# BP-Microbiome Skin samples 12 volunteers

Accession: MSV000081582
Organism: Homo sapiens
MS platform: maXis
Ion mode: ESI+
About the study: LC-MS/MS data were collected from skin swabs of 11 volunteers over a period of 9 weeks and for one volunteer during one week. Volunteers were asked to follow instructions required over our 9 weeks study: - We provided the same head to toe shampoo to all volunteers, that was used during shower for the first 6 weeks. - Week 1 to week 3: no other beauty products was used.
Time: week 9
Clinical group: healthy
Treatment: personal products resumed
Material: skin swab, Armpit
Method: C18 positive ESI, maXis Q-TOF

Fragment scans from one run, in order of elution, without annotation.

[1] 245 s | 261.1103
    123.1190 | 15
    177.1226 | 17
    177.8668 | 2
    208.0390 | 2
    222.1302 | 22
    227.1386 | 22
    245.0717 | 10
    245.1869 | 2
    261.1122 | 100

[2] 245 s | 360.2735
    121.1024 | 15
    144.1050 | 13
    147.0456 | 13
    163.0725 | 19
    164.0827 | 13
    181.1616 | 14
    189.1324 | 14
    199.1716 | 31
    251.1651 | 15
    360.2744 | 100

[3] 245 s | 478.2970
    306.9300 | 66
    359.1180 | 34
    380.3286 | 100
    381.3329 | 90
    382.3448 | 34
    399.3412 | 54
    399.3676 | 32
    436.3010 | 31
    461.2843 | 42
    478.2939 | 88

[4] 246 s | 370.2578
    104.1079 | 100
    131.0944 | 51
    133.1027 | 48
    150.0814 | 45
    181.1578 | 49
    184.0728 | 62
    253.1954 | 89
    271.2105 | 64
    281.1772 | 45
    281.7557 | 42

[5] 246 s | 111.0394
    79.0145 | 59
    87.0050 | 80
    88.0219 | 94
    91.0260 | 100
    97.0318 | 83
    99.0117 | 99
    100.8758 | 48

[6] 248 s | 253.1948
    91.0506 | 58
    95.0815 | 60
    97.0787 | 58
    121.0980 | 65
    184.1192 | 56
    185.1267 | 59
    189.1650 | 58
    197.1292 | 100
    197.1742 | 56
    211.1480 | 64

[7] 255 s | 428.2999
    99.0800 | 5
    145.0495 | 4
    189.1622 | 3
    190.1753 | 3
    207.1824 | 4
    221.1830 | 3
    249.1840 | 3
    317.2153 | 3
    377.9956 | 3
    428.2984 | 100

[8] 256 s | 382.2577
    93.0187 | 31
    93.0685 | 37
    95.0795 | 26
    145.1017 | 28
    157.0475 | 26
    164.1538 | 28
    209.0291 | 33
    209.1527 | 30
    287.1601 | 28
    382.2592 | 100

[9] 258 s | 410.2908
    157.0500 | 20
    157.0999 | 20
    163.1494 | 22
    183.0983 | 25
    200.1526 | 25
    226.1269 | 24
    353.1754 | 21
    364.6540 | 20
    369.1700 | 21
    410.2889 | 100

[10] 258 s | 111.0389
    79.0145 | 12
    88.0260 | 64
    90.8174 | 5
    98.5128 | 100
    98.6974 | 21
    99.5286 | 48
    108.5372 | 57

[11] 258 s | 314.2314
    85.0249 | 20
    149.0615 | 53
    184.8293 | 27
    197.1575 | 23
    255.1620 | 27
    255.2137 | 21
    257.1724 | 20
    275.9200 | 22
    277.2126 | 26
    314.2278 | 100

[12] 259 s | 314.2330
    85.0277 | 100
    144.1022 | 46
    144.1052 | 43
    144.1148 | 55
    149.0602 | 53
    149.0990 | 62
    207.1164 | 55
    220.7897 | 50
    245.0713 | 53
    314.2360 | 55

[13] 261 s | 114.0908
    96.0804 | 13
    114.0920 | 100

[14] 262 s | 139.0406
    84.9612 | 100
    96.0727 | 74

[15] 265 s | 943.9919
    262.9280 | 70
    323.0915 | 50
    337.2649 | 52
    337.9443 | 49
    382.2554 | 49
    602.1575 | 56
    679.1257 | 49
    803.7510 | 44
    884.2221 | 45
    943.9783 | 100

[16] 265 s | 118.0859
    103.0901 | 19
    118.0870 | 100

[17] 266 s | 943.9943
    224.8346 | 14
    244.8944 | 12
    295.0905 | 13
    329.1081 | 15
    402.1548 | 10
    578.9705 | 10
    827.6416 | 21
    863.2978 | 10
    893.3491 | 11
    943.9874 | 100

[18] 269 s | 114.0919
    95.0447 | 13
    114.0918 | 100

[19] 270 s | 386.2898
    91.0602 | 16
    95.0816 | 16
    157.0477 | 15
    208.1710 | 20
    209.1920 | 17
    253.1823 | 16
    285.0992 | 16
    294.2169 | 15
    367.1070 | 19
    386.2891 | 100

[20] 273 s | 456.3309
    170.0851 | 25
    215.1377 | 22
    237.1514 | 26
    299.0340 | 23
    342.8553 | 21
    389.2010 | 22
    416.7924 | 22
    453.9700 | 21
    454.3198 | 20
    456.3259 | 100

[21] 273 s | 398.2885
    99.0790 | 23
    123.1124 | 24
    224.8942 | 29
    341.2376 | 25
    347.2273 | 23
    364.2141 | 26
    379.2396 | 25
    382.2438 | 32
    396.2843 | 22
    398.2879 | 100

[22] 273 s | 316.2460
    107.0534 | 34
    130.0514 | 75
    139.1091 | 42
    147.0806 | 40
    149.0591 | 39
    151.1452 | 36
    155.1403 | 37
    187.0767 | 44
    300.1454 | 36
    316.2413 | 100

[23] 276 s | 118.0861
    80.5826 | 11
    118.0860 | 100

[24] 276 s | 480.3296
    93.0744 | 48
    137.0605 | 39
    164.9190 | 37
    168.1462 | 44
    197.1353 | 52
    199.0042 | 39
    429.1429 | 40
    445.2404 | 40
    463.2460 | 39
    480.3314 | 100

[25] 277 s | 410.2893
    85.0438 | 3
    91.0551 | 4
    99.0802 | 5
    135.0843 | 3
    144.1017 | 5
    151.1093 | 6
    203.1790 | 3
    249.1833 | 3
    408.2779 | 3
    410.2899 | 100

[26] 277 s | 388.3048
    109.1033 | 40
    123.1190 | 31
    203.1336 | 35
    252.8881 | 35
    324.1893 | 33
    324.2144 | 33
    332.2093 | 33
    373.2184 | 34
    386.2871 | 81
    388.3028 | 100

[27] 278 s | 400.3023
    125.0232 | 100
    195.1363 | 82
    204.1833 | 73
    269.0489 | 70
    290.8914 | 85
    299.1645 | 79
    305.2431 | 70
    310.1773 | 77
    382.2086 | 89
    398.2968 | 72

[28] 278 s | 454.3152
    85.0290 | 12
    99.0781 | 28
    109.0971 | 12
    135.1124 | 14
    141.1492 | 12
    168.1126 | 13
    207.1796 | 11
    243.2079 | 13
    248.7794 | 12
    454.3155 | 100

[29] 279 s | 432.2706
    118.0699 | 46
    127.1079 | 50
    197.1520 | 51
    289.1804 | 74
    329.2076 | 50
    337.2465 | 59
    373.2032 | 100
    374.2868 | 53
    399.2440 | 50
    414.2918 | 67

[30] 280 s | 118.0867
    100.0242 | 17
    118.0872 | 100

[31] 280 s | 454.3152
    99.0770 | 12
    135.1171 | 11
    161.1321 | 14
    205.1959 | 10
    213.0783 | 13
    304.1432 | 11
    342.8921 | 13
    380.3882 | 15
    408.1968 | 13
    454.3137 | 100

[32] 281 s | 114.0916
    83.9761 | 15
    114.0920 | 100

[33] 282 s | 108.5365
    97.5138 | 47
    98.5118 | 100
    99.0157 | 44

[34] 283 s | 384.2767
    85.0305 | 78
    109.1034 | 100
    173.0979 | 85
    183.1065 | 87
    183.1738 | 78
    225.1865 | 78
    307.1809 | 79
    324.9201 | 84
    332.2277 | 85
    382.2477 | 96

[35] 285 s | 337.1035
    109.1034 | 100
    144.0955 | 86
    149.1430 | 70
    183.0985 | 92
    245.9813 | 64
    249.0682 | 97
    268.2606 | 64
    319.2805 | 66
    320.2928 | 72
    335.2216 | 92

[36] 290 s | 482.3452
    175.0333 | 35
    261.1099 | 38
    370.8795 | 41
    375.2259 | 40
    378.9471 | 39
    421.1467 | 42
    441.1307 | 45
    454.8978 | 40
    480.3398 | 52
    482.3400 | 100

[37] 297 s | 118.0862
    88.0205 | 20
    96.0201 | 23
    106.0069 | 14
    118.0879 | 100

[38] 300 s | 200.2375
    137.9627 | 13
    158.9693 | 14
    163.0760 | 11
    164.9676 | 13
    177.9835 | 11
    178.9954 | 11
    200.2403 | 100

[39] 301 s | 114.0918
    93.0150 | 13
    114.0918 | 100

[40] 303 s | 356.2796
    140.1144 | 8
    151.1110 | 10
    180.9582 | 9
    184.0735 | 10
    213.1828 | 11
    246.1933 | 9
    298.2055 | 9
    304.2299 | 9
    316.9112 | 9
    356.2791 | 100

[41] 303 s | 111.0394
    79.0181 | 80
    88.0236 | 100
    97.0259 | 89

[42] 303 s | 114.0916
    100.7023 | 33
    114.0929 | 100

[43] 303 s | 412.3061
    85.0341 | 16
    141.1234 | 14
    209.1214 | 18
    209.1933 | 14
    215.1844 | 15
    227.0997 | 19
    251.2017 | 20
    295.1826 | 17
    410.2796 | 14
    412.3029 | 100

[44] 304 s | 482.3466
    99.0889 | 19
    107.0862 | 18
    109.0681 | 18
    122.1043 | 17
    133.1041 | 22
    236.0842 | 18
    263.1280 | 18
    338.2624 | 18
    480.3235 | 17
    482.3473 | 100

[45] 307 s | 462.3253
    85.0277 | 86
    97.0612 | 83
    163.1191 | 83
    193.9996 | 100
    217.1499 | 81
    263.1474 | 83
    423.2990 | 74
    443.3175 | 99
    446.8697 | 77
    460.5120 | 74

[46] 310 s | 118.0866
    97.9092 | 17
    118.0863 | 100

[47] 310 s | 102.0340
    79.0176 | 25
    88.0247 | 26
    97.0299 | 100
    98.0273 | 21

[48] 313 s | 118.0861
    116.9644 | 13
    118.0871 | 100
    118.1412 | 4

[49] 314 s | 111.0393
    96.0941 | 9
    97.0280 | 100
    97.0651 | 17
    98.9247 | 75
    99.0138 | 94

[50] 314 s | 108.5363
    90.9464 | 41
    95.5065 | 38
    95.5745 | 9
    97.5102 | 56
    98.5122 | 100

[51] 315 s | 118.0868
    117.0913 | 11
    118.0864 | 100

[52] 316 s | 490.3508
    149.0604 | 31
    159.1172 | 40
    234.1425 | 44
    250.1045 | 36
    288.9216 | 32
    359.1029 | 34
    431.2870 | 34
    450.8410 | 40
    471.8082 | 36
    490.3564 | 100

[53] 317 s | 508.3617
    93.0686 | 13
    103.0356 | 11
    130.0813 | 11
    131.0854 | 13
    248.9395 | 11
    304.8821 | 11
    312.9354 | 11
    333.2102 | 14
    451.4785 | 13
    508.3639 | 100

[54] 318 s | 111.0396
    74.9716 | 66
    79.0181 | 90
    88.0223 | 100
    98.0055 | 49

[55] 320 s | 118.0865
    116.9644 | 14
    117.1041 | 15
    118.0862 | 100
    118.1239 | 16

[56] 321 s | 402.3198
    85.0264 | 46
    93.0667 | 19
    120.9843 | 23
    145.0443 | 18
    153.1287 | 20
    204.1293 | 25
    268.8663 | 19
    369.2198 | 18
    400.2853 | 18
    402.3206 | 100

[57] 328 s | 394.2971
    109.1013 | 35
    139.0434 | 26
    173.1554 | 36
    217.1542 | 36
    271.0875 | 33
    333.1993 | 28
    347.1938 | 25
    365.1973 | 25
    378.3708 | 27
    394.3003 | 100

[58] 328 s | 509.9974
    173.1292 | 80
    175.1570 | 78
    212.9187 | 89
    291.2509 | 77
    307.2644 | 91
    348.9889 | 80
    389.2989 | 77
    391.0659 | 78
    474.9265 | 100
    500.0699 | 100

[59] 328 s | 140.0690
    82.0255 | 26
    84.9608 | 33
    102.9698 | 37
    104.9697 | 31
    113.9590 | 38
    120.9793 | 34
    140.0683 | 100

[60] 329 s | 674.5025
    117.0903 | 100
    233.1684 | 60
    387.1718 | 42
    436.3172 | 53
    471.1474 | 57
    483.1144 | 42
    536.8406 | 42
    546.9517 | 42
    658.4747 | 43
    674.5021 | 88

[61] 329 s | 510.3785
    139.1137 | 37
    152.0973 | 44
    306.0284 | 37
    321.1967 | 33
    395.4810 | 34
    439.3621 | 32
    451.4698 | 32
    470.2805 | 35
    507.4994 | 35
    510.3756 | 100

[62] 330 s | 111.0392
    79.0428 | 95
    87.0011 | 81
    88.0185 | 93
    97.0337 | 88
    99.0137 | 100
    106.0293 | 76
    109.0348 | 93

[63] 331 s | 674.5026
    117.0887 | 45
    131.0829 | 51
    195.1278 | 56
    317.1515 | 45
    365.1437 | 52
    366.3070 | 49
    469.6942 | 51
    583.0857 | 51
    657.4823 | 58
    674.5032 | 100

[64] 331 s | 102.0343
    79.0199 | 34
    84.9589 | 29
    88.0223 | 74
    90.9425 | 3
    97.0273 | 100

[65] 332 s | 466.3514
    79.0534 | 11
    81.0722 | 14
    85.0298 | 21
    99.0817 | 13
    144.0977 | 11
    208.1707 | 11
    239.1297 | 13
    358.1877 | 13
    420.8683 | 12
    466.3555 | 100

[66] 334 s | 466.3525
    99.0810 | 32
    105.0669 | 64
    207.1711 | 22
    305.0695 | 26
    335.1470 | 28
    337.1047 | 66
    415.2231 | 24
    431.2951 | 20
    436.7577 | 32
    466.3520 | 100

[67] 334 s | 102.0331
    79.0173 | 53
    88.0229 | 100
    91.0241 | 30
    97.0250 | 28
    97.0514 | 20
    100.0927 | 15

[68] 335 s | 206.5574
    99.0789 | 51
    105.0338 | 100
    106.0375 | 21
    160.9917 | 56
    179.0004 | 95
    195.0506 | 83
    197.0080 | 44

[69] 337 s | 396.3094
    85.0306 | 23
    183.1466 | 26
    237.1418 | 29
    261.1064 | 28
    277.1728 | 22
    298.8651 | 21
    323.1232 | 26
    337.1022 | 63
    338.2325 | 21
    396.3151 | 100

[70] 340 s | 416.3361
    133.0866 | 21
    145.0524 | 20
    305.2048 | 19
    339.2572 | 25
    342.8734 | 23
    350.6507 | 17
    360.1280 | 25
    380.7097 | 19
    414.2593 | 20
    416.3382 | 100

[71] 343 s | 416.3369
    133.0625 | 28
    142.9688 | 49
    217.1453 | 28
    224.1552 | 33
    227.1234 | 29
    348.0572 | 30
    352.8802 | 32
    379.2875 | 35
    398.1856 | 28
    416.3358 | 100

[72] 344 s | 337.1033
    127.1482 | 19
    133.0881 | 45
    134.0930 | 23
    195.1221 | 23
    195.1265 | 21
    288.8740 | 17
    321.2642 | 100
    321.3004 | 21
    322.2664 | 36
    337.1006 | 71

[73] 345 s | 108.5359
    90.9482 | 83
    96.0044 | 82
    97.0239 | 100
    98.0094 | 85

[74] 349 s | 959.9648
    199.1331 | 35
    202.0358 | 45
    280.1064 | 46
    506.8720 | 36
    729.2764 | 42
    799.5856 | 43
    854.7443 | 49
    876.1950 | 36
    914.5778 | 38
    959.9614 | 100

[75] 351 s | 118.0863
    110.2608 | 2
    118.0871 | 100

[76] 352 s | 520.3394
    184.0745 | 39
    229.0928 | 31
    229.9240 | 43
    277.1462 | 30
    409.2933 | 36
    467.2630 | 36
    498.4879 | 31
    507.5090 | 35
    507.9953 | 49
    520.3334 | 100

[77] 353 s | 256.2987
    95.0508 | 12
    109.0992 | 11
    160.8092 | 16
    171.1366 | 13
    222.0680 | 18
    237.1880 | 11
    237.2278 | 11
    239.1516 | 25
    248.1246 | 12
    256.3008 | 100

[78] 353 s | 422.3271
    145.0981 | 56
    163.0784 | 56
    171.1402 | 57
    217.1865 | 48
    229.2105 | 57
    339.2501 | 52
    343.1902 | 47
    348.0463 | 54
    365.8244 | 49
    422.3285 | 100

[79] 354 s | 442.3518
    85.0249 | 11
    114.0928 | 11
    115.1186 | 10
    145.0493 | 19
    154.0923 | 14
    360.2908 | 11
    397.1437 | 11
    420.1842 | 10
    423.3272 | 18
    442.3544 | 100

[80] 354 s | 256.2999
    109.1035 | 14
    127.1461 | 18
    129.0880 | 15
    135.1218 | 24
    139.1139 | 20
    169.0006 | 21
    216.0515 | 17
    239.1547 | 16
    249.8501 | 15
    256.3025 | 100

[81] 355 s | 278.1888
    80.9471 | 84
    119.0918 | 70
    136.0756 | 100
    139.0365 | 77
    149.0217 | 70
    203.0857 | 61
    218.1046 | 62
    233.1369 | 80
    237.9052 | 61
    255.0870 | 98

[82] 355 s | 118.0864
    113.9633 | 12
    118.0873 | 100

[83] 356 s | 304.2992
    91.0524 | 16
    177.0961 | 15
    182.9935 | 18
    212.2352 | 48
    213.2397 | 21
    259.1509 | 15
    271.1595 | 15
    287.1065 | 24
    302.3051 | 16
    304.3029 | 100

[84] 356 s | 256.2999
    82.9445 | 37
    86.1080 | 27
    100.9577 | 25
    140.1167 | 43
    157.1224 | 20
    159.0269 | 38
    194.9587 | 22
    196.2320 | 19
    223.1654 | 25
    256.2999 | 100

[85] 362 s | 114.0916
    77.2329 | 34
    114.0909 | 100

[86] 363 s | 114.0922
    92.5190 | 32
    114.0914 | 100

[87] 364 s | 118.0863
    84.4211 | 20
    118.0871 | 100

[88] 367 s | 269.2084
    93.0685 | 10
    97.0649 | 14
    107.8588 | 15
    137.1301 | 9
    184.1190 | 11
    244.9219 | 9
    251.1584 | 10
    251.1899 | 9
    252.2401 | 8
    269.2103 | 100

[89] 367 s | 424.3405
    105.0327 | 11
    119.0850 | 11
    133.0870 | 13
    177.1103 | 12
    229.2162 | 12
    283.1703 | 13
    365.1313 | 12
    367.2130 | 9
    405.1715 | 13
    424.3433 | 100

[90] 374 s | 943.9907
    104.1117 | 27
    177.1143 | 30
    296.0878 | 30
    327.1160 | 29
    334.8154 | 30
    459.3214 | 30
    616.9436 | 28
    840.0732 | 34
    926.0525 | 37
    943.9910 | 100

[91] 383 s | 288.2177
    95.0873 | 41
    149.0627 | 46
    235.2203 | 44
    253.2250 | 34
    266.1774 | 42
    269.2445 | 38
    270.1096 | 53
    270.2599 | 43
    271.1365 | 42
    271.1931 | 100

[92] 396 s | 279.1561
    107.0593 | 37
    127.1145 | 37
    149.0254 | 100
    177.1356 | 28
    187.9965 | 29
    205.0931 | 27
    230.1411 | 27
    233.1307 | 47
    262.2512 | 27
    263.2437 | 28

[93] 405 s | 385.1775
    175.0332 | 75
    219.1693 | 66
    221.0202 | 96
    221.1391 | 78
    303.1763 | 63
    324.3429 | 60
    332.6693 | 54
    367.3197 | 44
    369.2806 | 100
    377.2227 | 59

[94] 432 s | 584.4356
    97.1042 | 27
    133.0834 | 36
    173.1543 | 61
    205.1074 | 26
    283.2581 | 49
    459.3220 | 27
    537.8313 | 24
    576.0461 | 24
    582.7067 | 30
    584.4335 | 100

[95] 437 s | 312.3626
    120.0763 | 4
    121.9307 | 4
    123.1145 | 5
    153.0131 | 6
    181.0222 | 4
    184.8881 | 4
    206.0965 | 6
    237.8282 | 6
    296.3311 | 4
    312.3634 | 100

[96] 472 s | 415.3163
    99.0817 | 28
    115.1094 | 40
    117.0915 | 100
    135.0999 | 33
    173.1529 | 36
    175.1320 | 42
    175.1569 | 20
    233.1767 | 28
    233.2155 | 20
    291.2195 | 28

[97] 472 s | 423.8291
    101.0948 | 22
    115.0773 | 17
    115.1129 | 86
    117.0915 | 88
    133.0843 | 17
    173.1534 | 100
    174.1530 | 20
    175.1338 | 40
    231.1958 | 20
    233.1741 | 44

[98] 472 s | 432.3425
    81.0319 | 37
    115.1122 | 100
    117.0928 | 63
    173.1534 | 97
    174.1553 | 20
    175.1338 | 23
    185.1319 | 20
    231.1935 | 28
    369.2541 | 20
    423.8158 | 19

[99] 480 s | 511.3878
    76.0780 | 40
    99.0814 | 86
    101.0944 | 37
    157.1231 | 100
    158.1233 | 57
    173.1522 | 40
    175.1338 | 45
    185.1404 | 39
    231.1937 | 44
    264.1804 | 49

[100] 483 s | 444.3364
    77.0583 | 26
    99.0829 | 26
    110.1023 | 23
    115.1116 | 72
    117.0912 | 100
    133.0844 | 26
    137.1069 | 25
    140.0649 | 23
    233.1785 | 42
    291.2101 | 33

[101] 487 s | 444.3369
    115.1114 | 39
    116.1136 | 10
    117.0916 | 100
    118.0941 | 9
    173.1528 | 18
    175.1335 | 32
    176.1344 | 10
    233.1738 | 23
    291.2148 | 17
    349.2654 | 8

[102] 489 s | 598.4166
    101.0593 | 40
    117.0882 | 18
    133.0864 | 15
    177.1145 | 15
    263.7084 | 13
    311.2944 | 100
    311.3424 | 13
    312.2971 | 35
    590.9091 | 15
    598.4138 | 22

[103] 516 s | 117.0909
    102.5579 | 100

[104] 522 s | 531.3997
    99.0844 | 13
    101.0959 | 19
    115.1131 | 55
    117.0912 | 100
    173.1558 | 37
    174.1534 | 12
    175.1334 | 49
    176.1358 | 11
    233.1747 | 39
    291.2180 | 12

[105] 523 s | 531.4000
    99.0786 | 7
    115.1117 | 56
    116.1141 | 8
    117.0911 | 100
    173.1538 | 53
    174.1591 | 8
    175.1333 | 64
    233.1747 | 30
    234.1741 | 8
    291.2198 | 9

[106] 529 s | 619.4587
    99.0802 | 58
    101.0956 | 44
    115.0764 | 87
    157.1248 | 61
    175.1326 | 56
    206.1424 | 56
    545.4283 | 55
    553.3887 | 100
    553.8760 | 52
    554.3728 | 46

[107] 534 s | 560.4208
    99.0821 | 11
    101.0948 | 12
    115.0748 | 8
    115.1128 | 68
    117.0910 | 100
    173.1542 | 55
    175.1333 | 58
    231.1941 | 14
    233.1776 | 41
    291.2157 | 15

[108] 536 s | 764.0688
    115.0758 | 35
    115.1120 | 65
    117.0912 | 100
    173.1537 | 79
    175.1333 | 56
    233.1755 | 48
    291.2188 | 27
    582.3889 | 30
    582.8920 | 38
    583.8976 | 29

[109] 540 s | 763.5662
    97.0594 | 24
    101.0960 | 28
    115.1118 | 100
    117.0906 | 59
    173.1541 | 95
    175.1336 | 65
    233.1748 | 82
    291.2162 | 31
    582.4002 | 35
    583.4062 | 34

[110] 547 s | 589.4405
    101.0953 | 14
    115.0745 | 24
    115.1115 | 100
    117.0913 | 85
    173.1539 | 78
    174.1560 | 16
    175.1337 | 65
    231.1903 | 14
    233.1745 | 26
    349.2614 | 17

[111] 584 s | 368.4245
    158.9671 | 5
    184.8899 | 12
    200.9978 | 5
    215.1206 | 4
    226.9593 | 3
    252.8665 | 8
    252.8707 | 8
    295.8495 | 5
    349.1939 | 3
    368.4267 | 100

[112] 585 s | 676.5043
    99.0797 | 34
    115.1126 | 71
    117.0903 | 84
    118.0929 | 30
    159.1364 | 37
    173.1543 | 83
    175.1345 | 100
    231.1962 | 30
    233.1759 | 46
    289.2433 | 27

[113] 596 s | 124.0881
    89.9483 | 15
    124.0877 | 100

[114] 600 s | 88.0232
    79.0168 | 92
    86.0030 | 64
    88.0218 | 100

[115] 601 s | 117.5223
    86.0232 | 34
    92.0092 | 41
    98.9682 | 46
    99.0612 | 22
    99.9488 | 88
    100.0251 | 51
    108.9104 | 11
    113.9638 | 100
    115.9635 | 42
